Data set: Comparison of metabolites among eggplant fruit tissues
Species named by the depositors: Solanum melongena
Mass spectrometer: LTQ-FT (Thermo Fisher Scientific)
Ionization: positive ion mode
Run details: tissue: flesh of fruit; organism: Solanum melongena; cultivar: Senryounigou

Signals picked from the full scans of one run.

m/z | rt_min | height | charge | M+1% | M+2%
541.281 | 38.54 | 2.3e3 | - | - | -
1132.789 | 38.54 | 1.3e3 | - | - | -
833.474 | 38.54 | 8.0e2 | - | - | -
745.503 | 38.58 | 2.5e3 | - | - | -
810.394 | 38.58 | 1.2e3 | 2 | 85 | -
626.280 | 38.63 | 1.1e3 | - | - | -
405.197 | 38.63 | 9.6e2 | - | - | -
685.498 | 38.63 | 9.4e2 | - | - | -
376.010 | 38.63 | 6.9e2 | - | - | -
378.016 | 38.67 | 2.1e3 | - | - | -
561.820 | 38.67 | 8.9e2 | - | - | -
610.298 | 38.67 | 7.0e2 | - | - | -
380.022 | 38.72 | 1.2e3 | - | - | -
756.555 | 38.72 | 7.6e2 | - | - | -
783.574 | 38.76 | 1.0e3 | - | - | -
470.357 | 38.76 | 8.2e2 | - | - | -
377.029 | 38.76 | 6.7e2 | - | - | -
236.184 | 38.81 | 2.9e3 | - | - | -
698.432 | 38.81 | 2.1e3 | - | - | -
833.545 | 38.81 | 9.4e2 | - | - | -
1133.664 | 38.81 | 8.4e2 | - | - | -
1102.871 | 38.81 | 6.6e2 | - | - | -
609.267 | 38.86 | 2.2e3 | - | - | -
189.015 | 38.86 | 1.1e3 | - | - | -
738.473 | 38.86 | 9.3e2 | - | - | -
117.589 | 38.86 | 8.7e2 | - | - | -
235.169 | 38.86 | 6.9e2 | - | - | -
810.308 | 38.86 | 5.6e2 | - | - | -
714.439 | 38.90 | 1.1e3 | - | - | -
1124.766 | 38.90 | 1.1e3 | - | - | -
1101.826 | 38.90 | 1.0e3 | - | - | -
1133.835 | 38.90 | 1.0e3 | - | - | -
550.829 | 38.90 | 5.5e2 | - | - | -
378.016 | 38.95 | 2.3e3 | - | - | -
714.474 | 38.95 | 1.7e3 | - | - | -
1119.644 | 38.95 | 9.5e2 | - | - | -
743.526 | 38.95 | 8.0e2 | - | - | -
1132.669 | 38.95 | 7.9e2 | - | - | -
782.570 | 38.99 | 1.4e3 | - | - | -
609.319 | 38.99 | 8.2e2 | - | - | -
293.215 | 39.04 | 2.0e3 | - | - | -
293.206 | 39.04 | 2.0e3 | - | - | -
810.874 | 39.04 | 1.9e3 | - | - | -
1119.780 | 39.04 | 1.9e3 | - | - | -
1123.594 | 39.04 | 1.7e3 | - | - | -
685.449 | 39.04 | 1.0e3 | - | - | -
610.248 | 39.04 | 6.2e2 | - | - | -
376.019 | 39.08 | 2.0e3 | - | - | -
380.038 | 39.08 | 1.8e3 | - | - | -
722.485 | 39.08 | 1.5e3 | - | - | -
611.288 | 39.08 | 1.3e3 | - | - | -
1119.596 | 39.08 | 1.0e3 | - | - | -
714.542 | 39.08 | 9.9e2 | - | - | -
378.051 | 39.08 | 8.7e2 | - | - | -
715.477 | 39.08 | 7.3e2 | - | - | -
293.217 | 39.12 | 1.1e3 | - | - | -
1123.735 | 39.17 | 2.2e3 | - | - | -
308.001 | 39.17 | 1.3e3 | - | - | -
716.514 | 39.21 | 1.5e3 | - | - | -
1123.778 | 39.21 | 1.5e3 | - | - | -
1123.813 | 39.21 | 1.2e3 | - | - | -
714.456 | 39.21 | 9.6e2 | - | - | -
738.550 | 39.21 | 9.5e2 | - | - | -
380.027 | 39.21 | 8.3e2 | - | - | -
702.526 | 39.26 | 9.5e2 | - | - | -
714.527 | 39.30 | 1.1e3 | - | - | -
810.852 | 39.30 | 8.5e2 | - | - | -
1133.658 | 39.30 | 8.2e2 | - | - | -
743.452 | 39.35 | 9.3e2 | - | - | -
378.008 | 39.35 | 6.9e2 | - | - | -
379.044 | 39.35 | 6.4e2 | - | - | -
1118.776 | 39.39 | 2.3e3 | - | - | -
391.287 | 39.39 | 1.5e3 | - | - | -
685.417 | 39.39 | 1.1e3 | - | - | -
1118.554 | 39.39 | 9.5e2 | 1 | 50 | -
376.054 | 39.44 | 1.0e3 | - | - | -
188.018 | 39.44 | 7.7e2 | - | - | -
1132.705 | 39.49 | 1.5e3 | - | - | -
760.519 | 39.53 | 1.3e3 | - | - | -
309.997 | 39.53 | 1.2e3 | - | - | -
1118.646 | 39.58 | 1.6e3 | - | - | -
810.393 | 39.58 | 1.3e3 | - | - | -
609.267 | 39.63 | 2.0e3 | - | - | -
610.310 | 39.63 | 9.4e2 | - | - | -
1124.778 | 39.63 | 9.2e2 | - | - | -
378.016 | 39.67 | 2.6e3 | - | - | -
760.512 | 39.67 | 1.3e3 | - | - | -
188.017 | 39.67 | 9.1e2 | - | - | -
610.299 | 39.67 | 8.3e2 | - | - | -
378.007 | 39.67 | 7.3e2 | - | - | -
1124.737 | 39.72 | 1.9e3 | 1 | 45 | -
1133.709 | 39.72 | 1.4e3 | - | - | -
1124.557 | 39.72 | 1.4e3 | - | - | -
738.529 | 39.72 | 1.1e3 | - | - | -
249.206 | 39.72 | 1.1e3 | - | - | -
703.510 | 39.76 | 2.3e3 | - | - | -
1119.656 | 39.76 | 1.2e3 | - | - | -
729.527 | 39.76 | 1.2e3 | - | - | -
377.044 | 39.76 | 1.1e3 | - | - | -
597.303 | 39.76 | 9.1e2 | - | - | -
379.046 | 39.76 | 7.8e2 | - | - | -
686.449 | 39.76 | 7.6e2 | - | - | -
378.016 | 39.81 | 2.1e3 | - | - | -
1123.770 | 39.81 | 1.3e3 | - | - | -
1132.657 | 39.81 | 9.0e2 | - | - | -
559.343 | 39.81 | 8.8e2 | - | - | -
709.446 | 39.81 | 8.2e2 | - | - | -
1123.467 | 39.81 | 8.1e2 | - | - | -
711.516 | 39.81 | 7.0e2 | - | - | -
405.202 | 39.81 | 5.9e2 | - | - | -
1494.460 | 39.86 | 1.8e3 | - | - | -
1101.638 | 39.86 | 1.5e3 | - | - | -
727.510 | 39.86 | 1.4e3 | - | - | -
1120.695 | 39.86 | 1.0e3 | - | - | -
540.962 | 39.86 | 8.9e2 | - | - | -
715.476 | 39.86 | 7.9e2 | - | - | -
1102.825 | 39.86 | 7.8e2 | - | - | -
1139.494 | 39.86 | 5.5e2 | - | - | -
605.496 | 39.90 | 1.7e3 | - | - | -
188.017 | 39.90 | 9.6e2 | - | - | -
702.473 | 39.95 | 7.2e2 | - | - | -
1118.855 | 39.99 | 9.7e2 | - | - | -
551.338 | 39.99 | 7.1e2 | - | - | -
378.016 | 40.04 | 2.3e3 | - | - | -
1104.705 | 40.04 | 1.3e3 | - | - | -
308.001 | 40.04 | 1.2e3 | - | - | -
1119.604 | 40.04 | 7.4e2 | - | - | -
235.177 | 40.09 | 2.7e3 | - | - | -
1123.819 | 40.09 | 9.8e2 | - | - | -
405.449 | 40.09 | 8.2e2 | - | - | -
738.474 | 40.13 | 9.3e2 | - | - | -
1132.571 | 40.13 | 7.2e2 | - | - | -
1126.687 | 40.18 | 1.3e3 | - | - | -
1123.862 | 40.18 | 9.3e2 | - | - | -
811.331 | 40.18 | 7.0e2 | - | - | -
1140.703 | 40.22 | 1.6e3 | - | - | -
1118.628 | 40.22 | 1.3e3 | - | - | -
376.011 | 40.22 | 7.0e2 | - | - | -
712.500 | 40.27 | 2.1e3 | - | - | -
1123.555 | 40.31 | 1.6e3 | - | - | -
1121.733 | 40.31 | 1.2e3 | - | - | -
540.622 | 40.31 | 1.1e3 | - | - | -
722.494 | 40.31 | 9.1e2 | - | - | -
1118.599 | 40.31 | 8.7e2 | - | - | -
376.019 | 40.36 | 2.2e3 | 1 | 27 | -
381.036 | 40.36 | 2.0e3 | - | - | -
1118.778 | 40.36 | 2.0e3 | - | - | -
1132.707 | 40.36 | 1.7e3 | - | - | -
1123.779 | 40.36 | 1.4e3 | - | - | -
1124.597 | 40.36 | 1.3e3 | - | - | -
188.018 | 40.36 | 9.9e2 | - | - | -
702.527 | 40.36 | 7.3e2 | - | - | -
469.354 | 40.41 | 2.5e3 | - | - | -
266.233 | 40.41 | 1.3e3 | - | - | -
687.489 | 40.41 | 1.2e3 | - | - | -
610.234 | 40.41 | 9.8e2 | - | - | -
1141.613 | 40.41 | 7.1e2 | - | - | -
609.268 | 40.45 | 1.9e3 | 1 | 45 | -
1102.751 | 40.45 | 1.4e3 | - | - | -
811.443 | 40.45 | 1.0e3 | - | - | -
1119.856 | 40.45 | 1.0e3 | - | - | -
702.473 | 40.45 | 8.7e2 | - | - | -
728.557 | 40.45 | 7.5e2 | - | - | -
379.030 | 40.45 | 7.1e2 | - | - | -
117.590 | 40.45 | 6.5e2 | - | - | -
711.532 | 40.49 | 8.8e2 | - | - | -
507.272 | 40.54 | 3.0e3 | 1 | 42 | -
711.461 | 40.54 | 8.5e2 | - | - | -
810.350 | 40.54 | 8.4e2 | - | - | -
1123.473 | 40.54 | 6.2e2 | - | - | -
304.634 | 40.59 | 1.7e3 | - | - | -
1101.579 | 40.59 | 1.3e3 | - | - | -
1101.826 | 40.59 | 1.1e3 | - | - | -
1139.484 | 40.59 | 1.0e3 | - | - | -
235.177 | 40.63 | 2.5e3 | - | - | -
726.507 | 40.63 | 2.1e3 | - | - | -
235.186 | 40.63 | 8.6e2 | - | - | -
811.920 | 40.68 | 2.6e3 | - | - | -
1101.748 | 40.68 | 2.4e3 | - | - | -
1123.510 | 40.68 | 1.7e3 | - | - | -
561.820 | 40.68 | 7.4e2 | - | - | -
743.509 | 40.68 | 7.2e2 | - | - | -
378.045 | 40.72 | 1.7e3 | - | - | -
810.893 | 40.72 | 1.3e3 | - | - | -
1133.836 | 40.72 | 9.5e2 | - | - | -
610.298 | 40.72 | 9.5e2 | - | - | -
236.184 | 40.77 | 2.6e3 | - | - | -
1119.778 | 40.77 | 1.5e3 | - | - | -
1125.711 | 40.77 | 1.3e3 | - | - | -
1123.818 | 40.77 | 9.5e2 | - | - | -
377.032 | 40.77 | 5.7e2 | - | - | -
378.016 | 40.80 | 2.3e3 | - | - | -
1132.647 | 40.80 | 7.6e2 | - | - | -
376.019 | 40.84 | 1.8e3 | - | - | -
740.523 | 40.84 | 1.5e3 | - | - | -
1118.646 | 40.84 | 1.4e3 | - | - | -
382.029 | 40.84 | 1.3e3 | - | - | -
810.395 | 40.87 | 1.5e3 | - | - | -
832.581 | 40.87 | 1.1e3 | - | - | -
391.284 | 40.91 | 2.7e3 | - | - | -
454.314 | 40.91 | 2.1e3 | - | - | -
1133.709 | 40.91 | 1.7e3 | - | - | -
810.828 | 40.91 | 8.3e2 | - | - | -
907.554 | 40.94 | 2.6e3 | - | - | -
907.608 | 40.94 | 2.4e3 | - | - | -
973.502 | 40.94 | 2.0e3 | - | - | -
173.441 | 40.94 | 1.9e3 | - | - | -
173.440 | 40.94 | 1.3e3 | - | - | -
973.670 | 40.94 | 1.3e3 | - | - | -
521.500 | 40.94 | 6.6e2 | - | - | -
260.178 | 40.97 | 3.0e3 | - | - | -
520.274 | 40.97 | 2.9e3 | - | - | -
1039.568 | 40.97 | 2.8e3 | - | - | -
260.677 | 40.97 | 2.5e3 | - | - | -
973.535 | 40.97 | 2.4e3 | - | - | -
260.180 | 40.97 | 2.1e3 | - | - | -
173.442 | 40.97 | 2.0e3 | - | - | -
1119.815 | 40.97 | 1.8e3 | - | - | -
832.651 | 40.97 | 1.5e3 | - | - | -
1118.858 | 40.97 | 1.4e3 | - | - | -
520.233 | 40.97 | 1.3e3 | - | - | -
1124.555 | 40.97 | 1.2e3 | - | - | -
260.150 | 40.97 | 1.2e3 | - | - | -
380.042 | 40.97 | 1.2e3 | - | - | -
559.343 | 40.97 | 8.7e2 | - | - | -
227.136 | 40.97 | 8.0e2 | - | - | -
260.161 | 41.00 | 3.0e3 | 2 | 45 | -
173.445 | 41.00 | 2.9e3 | - | - | -
973.567 | 41.00 | 2.6e3 | - | - | -
1146.756 | 41.00 | 2.6e3 | - | - | -
377.041 | 41.00 | 2.5e3 | - | - | -
1039.731 | 41.00 | 2.5e3 | - | - | -
173.448 | 41.00 | 2.4e3 | - | - | -
973.688 | 41.00 | 2.2e3 | - | - | -
173.447 | 41.00 | 1.5e3 | - | - | -
173.439 | 41.00 | 1.1e3 | - | - | -
260.659 | 41.00 | 8.3e2 | - | - | -
520.265 | 41.04 | 2.7e3 | - | - | -
1204.812 | 41.04 | 2.0e3 | - | - | -
523.347 | 41.04 | 1.9e3 | - | - | -
173.447 | 41.04 | 1.8e3 | - | - | -
520.242 | 41.04 | 1.7e3 | - | - | -
260.153 | 41.04 | 1.6e3 | - | - | -
521.299 | 41.04 | 1.6e3 | - | - | -
1101.642 | 41.04 | 1.6e3 | - | - | -
520.249 | 41.04 | 1.5e3 | - | - | -
1140.571 | 41.04 | 1.4e3 | - | - | -
173.444 | 41.07 | 3.0e3 | - | - | -
1039.531 | 41.07 | 2.6e3 | - | - | -
173.443 | 41.07 | 2.6e3 | - | - | -
376.048 | 41.07 | 1.7e3 | - | - | -
1132.609 | 41.07 | 1.5e3 | - | - | -
832.672 | 41.07 | 1.3e3 | - | - | -
711.516 | 41.07 | 1.1e3 | - | - | -
541.282 | 41.10 | 2.0e3 | - | - | -
521.396 | 41.10 | 1.3e3 | - | - | -
551.853 | 41.17 | 2.1e3 | - | - | -
304.640 | 41.17 | 1.4e3 | - | - | -
810.896 | 41.17 | 1.1e3 | - | - | -
520.379 | 41.20 | 1.7e3 | - | - | -
559.353 | 41.20 | 9.0e2 | - | - | -
376.019 | 41.24 | 2.3e3 | - | - | -
378.016 | 41.24 | 2.1e3 | - | - | -
1141.617 | 41.24 | 1.2e3 | - | - | -
480.308 | 41.28 | 2.9e3 | - | - | -
722.484 | 41.28 | 1.4e3 | - | - | -
1132.652 | 41.28 | 1.0e3 | 1 | 102 | -
743.506 | 41.28 | 9.5e2 | - | - | -
1124.780 | 41.32 | 1.3e3 | - | - | -
702.474 | 41.32 | 1.0e3 | - | - | -
810.483 | 41.32 | 9.4e2 | - | - | -
1118.551 | 41.32 | 8.2e2 | - | - | -
739.511 | 41.36 | 1.9e3 | - | - | -
1102.751 | 41.36 | 1.8e3 | - | - | -
308.000 | 41.36 | 1.5e3 | - | - | -
249.206 | 41.36 | 1.1e3 | - | - | -
1102.788 | 41.41 | 1.8e3 | - | - | -
1125.712 | 41.41 | 1.3e3 | - | - | -
1139.783 | 41.41 | 9.9e2 | - | - | -
380.013 | 41.41 | 9.2e2 | - | - | -
811.444 | 41.41 | 8.9e2 | - | - | -
810.961 | 41.50 | 1.4e3 | - | - | -
745.502 | 41.50 | 1.3e3 | - | - | -
810.328 | 41.50 | 1.1e3 | 2 | 73 | -
1133.791 | 41.54 | 1.5e3 | - | - | -
760.513 | 41.54 | 1.3e3 | - | - | -
1119.600 | 41.54 | 8.3e2 | - | - | -
235.169 | 41.54 | 8.1e2 | - | - | -
609.319 | 41.54 | 7.4e2 | - | - | -
1118.596 | 41.54 | 5.7e2 | - | - | -
727.511 | 41.59 | 1.8e3 | - | - | -
376.048 | 41.59 | 1.4e3 | - | - | -
1123.816 | 41.59 | 1.3e3 | - | - | -
376.053 | 41.59 | 1.2e3 | - | - | -
607.265 | 41.59 | 1.0e3 | - | - | -
729.527 | 41.63 | 1.4e3 | - | - | -
810.394 | 41.63 | 1.2e3 | - | - | -
378.007 | 41.63 | 1.0e3 | - | - | -
1102.829 | 41.63 | 9.9e2 | - | - | -
743.542 | 41.63 | 9.4e2 | - | - | -
1123.594 | 41.68 | 2.2e3 | - | - | -
609.267 | 41.68 | 2.0e3 | - | - | -
702.541 | 41.68 | 9.4e2 | - | - | -
379.032 | 41.68 | 7.6e2 | - | - | -
295.221 | 41.72 | 1.3e3 | - | - | -
685.448 | 41.72 | 1.2e3 | - | - | -
573.488 | 41.72 | 1.0e3 | - | - | -
1123.778 | 41.77 | 1.8e3 | - | - | -
609.268 | 41.77 | 1.5e3 | - | - | -
1102.642 | 41.77 | 1.3e3 | - | - | -
571.472 | 41.77 | 1.2e3 | - | - | -
1141.707 | 41.77 | 6.4e2 | - | - | -
607.512 | 41.81 | 2.9e3 | - | - | -
608.515 | 41.81 | 2.0e3 | - | - | -
1124.597 | 41.81 | 1.5e3 | - | - | -
378.039 | 41.86 | 2.6e3 | - | - | -
710.484 | 41.86 | 2.4e3 | - | - | -
583.416 | 41.86 | 1.3e3 | - | - | -
810.350 | 41.86 | 9.6e2 | - | - | -
685.434 | 41.86 | 7.0e2 | - | - | -
872.579 | 41.90 | 1.8e3 | - | - | -
1140.483 | 41.90 | 1.0e3 | - | - | -
610.308 | 41.90 | 9.9e2 | - | - | -
249.206 | 41.90 | 8.6e2 | - | - | -
376.048 | 41.95 | 1.5e3 | - | - | -
1124.780 | 41.95 | 1.3e3 | - | - | -
711.477 | 41.95 | 8.3e2 | - | - | -
569.817 | 41.95 | 7.4e2 | - | - | -
810.831 | 41.99 | 9.3e2 | - | - | -
1133.657 | 41.99 | 8.9e2 | - | - | -
810.851 | 42.04 | 1.2e3 | - | - | -
266.233 | 42.04 | 9.5e2 | - | - | -
379.019 | 42.04 | 6.6e2 | - | - | -
686.452 | 42.04 | 6.1e2 | - | - | -
626.280 | 42.09 | 1.1e3 | - | - | -
685.500 | 42.09 | 1.0e3 | - | - | -
687.487 | 42.09 | 1.0e3 | - | - | -
1132.568 | 42.09 | 9.3e2 | - | - | -
716.523 | 42.13 | 1.6e3 | - | - | -
433.235 | 42.17 | 2.6e3 | - | - | -
378.016 | 42.17 | 2.4e3 | - | - | -
1101.536 | 42.17 | 1.3e3 | - | - | -
756.554 | 42.17 | 1.2e3 | - | - | -
309.998 | 42.17 | 9.6e2 | - | - | -
1118.598 | 42.17 | 9.1e2 | - | - | -
379.045 | 42.17 | 7.9e2 | - | - | -
1119.695 | 42.21 | 2.8e3 | - | - | -
376.019 | 42.21 | 2.3e3 | - | - | -
1141.619 | 42.21 | 1.2e3 | - | - | -
1102.582 | 42.21 | 1.2e3 | - | - | -
117.589 | 42.21 | 7.1e2 | - | - | -
551.352 | 42.25 | 2.1e3 | - | - | -
520.378 | 42.25 | 2.1e3 | 1 | 51 | -
810.440 | 42.25 | 1.9e3 | - | - | -
480.308 | 42.25 | 1.9e3 | - | - | -
1132.832 | 42.25 | 1.7e3 | - | - | -
1118.645 | 42.25 | 1.6e3 | - | - | -
810.460 | 42.25 | 1.4e3 | - | - | -
569.807 | 42.25 | 1.1e3 | - | - | -
260.173 | 42.25 | 9.0e2 | - | - | -
520.255 | 42.25 | 8.4e2 | - | - | -
520.272 | 42.25 | 7.1e2 | - | - | -
811.920 | 42.29 | 2.2e3 | - | - | -
1147.761 | 42.29 | 1.4e3 | - | - | -
1102.616 | 42.29 | 1.3e3 | - | - | -
260.175 | 42.29 | 1.3e3 | - | - | -
1039.672 | 42.33 | 2.7e3 | - | - | -
260.171 | 42.33 | 1.8e3 | 2 | 55 | -
832.652 | 42.33 | 1.1e3 | - | - | -
189.016 | 42.33 | 1.0e3 | - | - | -
520.296 | 42.37 | 2.0e3 | - | - | -
1128.615 | 42.37 | 1.6e3 | 1 | 90 | -
260.667 | 42.37 | 1.3e3 | - | - | -
249.206 | 42.37 | 1.2e3 | - | - | -
559.353 | 42.37 | 1.2e3 | - | - | -
260.159 | 42.37 | 1.2e3 | - | - | -
1139.782 | 42.37 | 9.9e2 | - | - | -
235.190 | 42.37 | 4.9e2 | - | - | -
378.016 | 42.40 | 2.3e3 | - | - | -
1124.782 | 42.40 | 1.3e3 | - | - | -
520.386 | 42.40 | 1.1e3 | - | - | -
711.515 | 42.40 | 1.1e3 | - | - | -
260.157 | 42.40 | 9.0e2 | - | - | -
469.343 | 42.40 | 8.8e2 | - | - | -
520.395 | 42.40 | 7.4e2 | - | - | -
611.287 | 42.44 | 1.8e3 | - | - | -
1119.778 | 42.44 | 1.7e3 | - | - | -
810.394 | 42.44 | 1.5e3 | - | - | -
569.827 | 42.44 | 8.6e2 | - | - | -
1102.792 | 42.48 | 1.5e3 | - | - | -
711.531 | 42.48 | 1.1e3 | - | - | -
1141.577 | 42.48 | 9.6e2 | - | - | -
378.051 | 42.48 | 9.5e2 | - | - | -
1120.754 | 42.52 | 1.6e3 | - | - | -
1101.614 | 42.52 | 1.5e3 | - | - | -
1134.714 | 42.52 | 9.6e2 | - | - | -
1103.617 | 42.52 | 7.6e2 | - | - | -
235.169 | 42.52 | 6.6e2 | - | - | -
379.031 | 42.52 | 6.0e2 | - | - | -
1124.865 | 42.52 | 5.5e2 | - | - | -
